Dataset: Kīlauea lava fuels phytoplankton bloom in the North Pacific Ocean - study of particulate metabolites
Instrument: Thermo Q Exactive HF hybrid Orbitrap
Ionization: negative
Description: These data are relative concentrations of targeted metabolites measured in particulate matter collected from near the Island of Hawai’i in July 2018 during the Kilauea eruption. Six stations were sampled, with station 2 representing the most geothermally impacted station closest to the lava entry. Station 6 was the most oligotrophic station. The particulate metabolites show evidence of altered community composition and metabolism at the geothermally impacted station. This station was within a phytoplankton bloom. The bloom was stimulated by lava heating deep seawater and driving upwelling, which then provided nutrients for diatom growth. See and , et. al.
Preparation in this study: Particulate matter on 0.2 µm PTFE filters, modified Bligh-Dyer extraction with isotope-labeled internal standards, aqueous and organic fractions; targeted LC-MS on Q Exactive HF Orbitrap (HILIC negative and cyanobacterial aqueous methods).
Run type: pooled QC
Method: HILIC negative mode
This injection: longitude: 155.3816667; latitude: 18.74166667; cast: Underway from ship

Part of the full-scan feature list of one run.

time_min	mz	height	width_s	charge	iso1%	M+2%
3.31	89.023	1.1e5	44	-	-	-
3.33	61.027	2.0e5	24	-	-	-
3.33	60.979	1.4e5	11	-	-	-
3.35	227.763	1.5e5	10	-	-	-
3.35	129.055	8.6e4	8	-	-	-
3.36	60.967	1.1e5	8	-	-	-
3.38	196.904	6.6e4	8	-	-	-
3.41	250.145	8.8e4	11	-	-	-
3.42	61.010	1.3e5	16	-	-	-
3.42	281.249	9.7e4	52	-	-	-
3.42	366.036	9.7e4	63	-	-	-
3.44	377.143	1.7e5	15	-	-	-
3.44	154.992	1.1e5	18	-	-	-
3.46	96.008	5.3e4	7	-	-	-
3.49	192.911	8.8e4	23	-	-	-
3.50	126.904	1.7e5	14	-	-	-
3.50	61.027	1.6e5	16	-	-	-
3.50	201.124	1.3e5	13	-	-	-
3.50	240.871	7.9e4	12	-	-	-
3.50	239.113	6.3e4	48	-	-	-
3.52	61.036	1.3e5	12	-	-	-
3.53	60.967	1.6e5	17	-	-	-
3.53	129.091	7.6e4	7	-	-	-
3.55	60.967	1.9e5	11	-	-	-
3.56	137.027	9.1e4	11	-	-	-
3.58	227.761	1.3e5	18	-	-	-
3.58	157.012	7.6e4	7	-	-	-
3.60	256.086	1.2e5	85	-	-	-
3.61	133.991	1.3e5	15	-	-	-
3.61	238.109	9.5e4	21	-	-	-
3.61	117.091	7.8e4	16	-	-	-
3.63	60.979	1.4e5	13	-	-	-
3.63	227.757	1.3e5	12	-	-	-
3.63	210.932	9.2e4	33	-	-	-
3.63	125.899	8.2e4	33	-	-	-
3.63	98.024	7.8e4	8	-	-	-
3.63	206.163	7.4e4	7	-	-	-
3.64	60.957	1.4e5	7	-	-	-
3.66	129.055	5.6e4	6	-	-	-
3.67	107.035	1.1e5	21	-	-	-
3.67	212.937	7.7e4	13	-	-	-
3.69	61.027	1.9e5	36	-	-	-
3.71	265.148	1.2e5	103	-	-	-
3.72	141.001	1.9e5	40	-	-	-
3.72	141.074	1.9e5	7	-	-	-
3.74	293.991	1.5e5	10	-	-	-
3.74	325.185	9.6e4	26	-	-	-
3.74	61.009	9.2e4	21	-	-	-
3.74	338.910	7.8e4	12	-	-	-
3.74	231.135	6.0e4	10	-	-	-
3.75	60.947	1.1e5	13	-	-	-
3.77	187.108	7.9e4	22	-	-	-
3.77	192.911	7.2e4	9	-	-	-
3.78	156.943	1.2e5	32	-	-	-
3.78	89.023	1.1e5	42	-	-	-
3.78	239.113	5.2e4	6	-	-	-
3.80	118.926	8.1e4	30	-	-	-
3.81	137.035	1.4e5	31	-	-	-
3.81	148.112	1.1e5	9	-	-	-
3.81	124.990	7.9e4	13	-	-	-
3.83	72.992	1.1e5	20	-	-	-
3.83	249.098	1.0e5	36	-	-	-
3.83	311.169	9.4e4	43	-	-	-
3.83	217.119	5.6e4	10	-	-	-
3.84	61.004	1.4e5	20	-	-	-
3.86	473.283	1.2e5	171	-	-	-
3.86	196.903	5.9e4	13	-	-	-
3.88	221.082	1.2e5	11	-	-	-
3.88	61.010	1.0e5	19	-	-	-
3.89	64.000	9.3e4	19	-	-	-
3.92	227.757	1.2e5	9	-	-	-
3.92	250.145	9.4e4	18	-	-	-
3.94	355.099	6.6e4	7	-	-	-
3.94	386.183	5.2e4	7	-	-	-
3.95	61.017	2.2e5	18	-	-	-
3.98	186.113	1.2e5	10	-	-	-
4.00	61.036	1.6e5	10	-	-	-
4.00	192.913	1.5e5	10	-	-	-
4.00	194.910	1.0e5	13	-	-	-
4.00	122.024	8.9e4	27	-	-	-
4.02	60.947	1.8e5	16	-	-	-
4.02	277.010	1.2e5	5	-	-	-
4.03	135.944	2.0e5	61	-	-	-
4.03	60.974	1.0e5	26	-	-	-
4.03	210.932	7.9e4	22	-	-	-
4.03	124.990	6.2e4	7	-	-	-
4.03	240.871	6.2e4	4	-	-	-
4.05	366.036	1.1e5	31	-	-	-
4.05	426.839	8.0e4	20	-	-	-
4.08	117.091	9.1e4	25	-	-	-
4.09	129.091	9.8e4	21	-	-	-
4.11	109.040	3.3e5	7	-	-	-
4.11	61.008	1.2e5	40	-	-	-
4.13	226.109	5.2e4	11	-	-	-
4.14	125.899	6.9e4	35	-	-	-
4.14	212.872	5.4e4	6	-	-	-
4.17	213.074	2.6e5	6	-	-	-
4.17	96.984	1.0e5	94	-	-	-
4.17	115.039	8.1e4	27	-	-	-
4.17	174.965	6.9e4	7	-	-	-
